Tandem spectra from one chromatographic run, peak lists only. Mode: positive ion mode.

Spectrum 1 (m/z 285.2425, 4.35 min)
{79.8834  9%; 91.0563  10%; 96.0894  12%; 159.1219  9%; 168.0806  8%; 180.0822  100%; 181.0885  20%; 182.0972  8%; 195.0920  15%; 198.1146  8%; 268.2976  5%; 270.0923  10%; 271.1232  15%; 272.1246  8%}

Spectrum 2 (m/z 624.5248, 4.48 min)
{323.2560  100%; 324.2592  20%; 325.2595  2%; 331.9558  1%; 393.9706  1%; 413.9777  1%; 415.9727  1%; 455.9874  1%; 475.9936  2%; 477.9886  3%; 540.0060  8%; 541.0109  1%; 558.0196  2%; 622.0294  54%}

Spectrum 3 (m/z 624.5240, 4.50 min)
{289.9442  1%; 323.2563  100%; 324.2581  22%; 325.2605  3%; 331.9536  2%; 351.9608  1%; 391.9738  1%; 393.9717  3%; 413.9753  2%; 415.9715  2%; 455.9852  4%; 457.9774  2%; 475.9936  3%; 477.9892  6%; 540.0070  13%; 541.0106  2%; 558.0190  5%; 622.0292  87%}

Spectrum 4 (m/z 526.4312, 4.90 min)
{89.0589  8%; 98.9863  8%; 104.1061  20%; 105.1112  8%; 125.0022  13%; 133.0847  16%; 135.0999  8%; 151.1006  7%; 170.0990  7%; 177.1104  14%; 184.0402  11%; 184.0741  100%; 185.0802  8%; 208.0750  8%; 221.1369  10%; 327.1989  25%; 328.1982  9%; 524.3724  8%}

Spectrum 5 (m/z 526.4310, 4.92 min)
{89.0617  25%; 90.0624  9%; 98.9851  7%; 104.1048  13%; 111.0797  8%; 116.9954  8%; 125.0007  9%; 133.0857  12%; 177.1145  17%; 184.0733  100%; 185.0779  10%; 200.0056  7%; 222.1481  7%; 281.0409  8%; 327.2008  13%; 341.2993  12%; 342.3136  13%; 524.3653  10%}

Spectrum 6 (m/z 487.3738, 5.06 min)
{111.0819  7%; 158.9628  7%; 176.0168  8%; 185.0816  7%; 201.1451  8%; 257.7159  6%; 261.1226  6%; 327.1729  6%; 362.1345  7%; 461.6598  7%; 469.3708  5%; 485.2958  5%; 487.3725  100%}

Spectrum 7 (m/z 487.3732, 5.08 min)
{109.0969  6%; 120.0871  5%; 158.0562  6%; 163.1030  7%; 165.0492  6%; 171.0588  6%; 175.0379  6%; 183.8320  6%; 203.1155  6%; 205.2011  6%; 218.1500  5%; 253.1556  5%; 285.1549  6%; 309.2287  7%; 348.2031  5%; 485.3256  7%; 485.3870  6%; 487.3739  100%}

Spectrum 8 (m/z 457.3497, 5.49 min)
{113.0105  7%; 135.1128  8%; 177.0938  7%; 199.0941  7%; 203.1069  11%; 204.1441  6%; 210.1310  9%; 241.0638  7%; 256.1712  7%; 261.1288  10%; 283.2888  5%; 296.1437  7%; 298.1106  8%; 325.0401  7%; 341.3121  7%; 373.2154  5%; 457.3497  100%}

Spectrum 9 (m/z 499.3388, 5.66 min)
{124.9929  7%; 135.1208  6%; 139.0587  8%; 140.0467  6%; 140.0679  7%; 140.8987  6%; 184.0769  11%; 200.0759  8%; 206.1349  8%; 208.0664  6%; 209.0651  7%; 257.2145  6%; 354.1113  6%; 427.2261  8%; 439.1566  6%; 482.3336  6%; 497.3623  6%; 499.3372  100%}

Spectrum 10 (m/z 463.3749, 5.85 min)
{109.1019  7%; 123.1202  6%; 137.0952  10%; 149.0945  11%; 163.1145  6%; 165.0922  100%; 166.0952  19%; 175.1121  9%; 177.0942  14%; 187.1170  7%; 189.0924  8%; 191.1062  12%; 191.1447  6%; 201.1277  7%; 205.1225  31%; 206.1261  6%; 219.1412  8%; 427.3579  8%}

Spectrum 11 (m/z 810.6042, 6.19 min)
{135.9438  5%; 146.9810  12%; 184.0752  100%; 185.0771  8%; 274.2813  5%; 603.5240  8%; 605.5417  6%; 623.4664  5%; 625.5099  10%; 626.4592  5%; 626.5222  7%; 627.5245  13%; 629.4729  10%; 749.5057  8%; 751.5165  10%; 808.4188  6%; 808.5803  10%; 810.5975  15%}

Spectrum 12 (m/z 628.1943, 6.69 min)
{223.0642  66%; 224.0626  14%; 225.0438  40%; 281.0505  14%; 285.0085  54%; 299.0622  67%; 300.0604  17%; 301.0602  13%; 303.0207  24%; 331.1034  18%; 355.0711  100%; 356.0705  28%; 357.0724  24%; 359.0274  25%; 360.0261  13%; 371.0970  18%; 373.0742  15%; 374.0820  16%}

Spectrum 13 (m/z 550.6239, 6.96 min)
{252.0417  7%; 282.2672  5%; 298.3454  13%; 322.3427  7%; 550.6302  100%}

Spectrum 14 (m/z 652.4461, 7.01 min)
{97.0994  7%; 173.1304  6%; 184.0750  14%; 217.8004  7%; 218.1553  100%; 219.1558  23%; 250.2269  6%; 250.2542  6%; 264.2695  7%; 266.2965  9%; 282.2806  8%; 327.2411  6%; 435.2999  88%; 436.3052  27%; 437.3072  12%; 565.3136  5%; 577.8632  6%; 632.6301  6%}

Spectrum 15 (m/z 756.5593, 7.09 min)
{86.0982  2%; 124.9979  3%; 146.9842  2%; 155.0390  1%; 175.1117  2%; 184.0744  100%; 185.0768  2%; 551.5123  1%; 563.8376  1%; 698.4680  1%; 756.5570  23%}

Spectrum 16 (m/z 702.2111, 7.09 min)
{149.0466  18%; 167.0593  14%; 184.0707  45%; 223.0633  57%; 225.0456  21%; 281.0533  21%; 285.0079  21%; 299.0634  63%; 300.0624  20%; 340.9871  17%; 341.0158  19%; 355.0709  100%; 356.0683  33%; 359.0280  34%; 361.0259  14%; 371.1036  37%; 373.0881  13%; 430.0912  14%}

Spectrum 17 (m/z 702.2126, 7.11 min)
{167.0564  16%; 223.0651  77%; 224.0636  15%; 225.0449  32%; 285.0108  39%; 286.0086  13%; 299.0639  68%; 300.0624  22%; 303.0211  22%; 341.0175  20%; 355.0693  100%; 356.0713  41%; 357.0670  19%; 359.0253  57%; 360.0322  24%; 371.1004  50%; 373.0815  14%; 429.0874  18%}

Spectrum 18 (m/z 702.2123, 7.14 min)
{167.0536  32%; 184.0733  19%; 223.0639  35%; 225.0406  22%; 226.0504  15%; 285.0103  33%; 297.0762  24%; 299.0631  35%; 300.0608  19%; 303.0220  26%; 341.0191  16%; 355.0707  100%; 356.0726  30%; 357.0712  33%; 359.0293  38%; 360.0277  23%; 375.0757  16%; 429.0861  26%}

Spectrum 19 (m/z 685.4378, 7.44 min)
{96.0797  6%; 264.2620  4%; 282.2853  8%; 299.1294  5%; 324.2366  5%; 327.0647  6%; 387.2360  5%; 410.2454  5%; 495.2529  6%; 497.2663  7%; 499.9329  5%; 552.3278  5%; 553.3394  4%; 559.3214  7%; 563.3836  5%; 667.6320  5%; 671.4502  6%; 685.4336  100%}

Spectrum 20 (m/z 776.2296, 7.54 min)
{167.0553  13%; 223.0657  32%; 225.0461  19%; 281.0517  12%; 285.0115  24%; 297.0853  18%; 299.0637  21%; 300.0673  21%; 303.0182  16%; 341.0191  20%; 355.0692  100%; 356.0706  32%; 357.0701  13%; 359.0262  33%; 371.0987  25%; 373.0807  17%; 374.0821  13%; 429.0833  19%}

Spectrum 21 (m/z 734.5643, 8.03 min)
{64.9448  5%; 86.0975  9%; 90.9763  12%; 98.9821  6%; 112.0850  5%; 124.9993  5%; 143.0124  5%; 146.9804  6%; 184.0736  100%; 185.0782  15%; 200.9559  10%; 226.9502  21%; 342.8619  8%; 352.9069  7%; 396.8960  5%; 430.9102  6%; 454.8633  6%; 465.2294  6%}

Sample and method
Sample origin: Mus musculus
MS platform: impact
Genotype: ApoE knockout
Material: feces
Title: ApoE-Knockout Mice Hypoxia Antibiotics
Tags: Fecal, Mouse, Hypoxia
MassIVE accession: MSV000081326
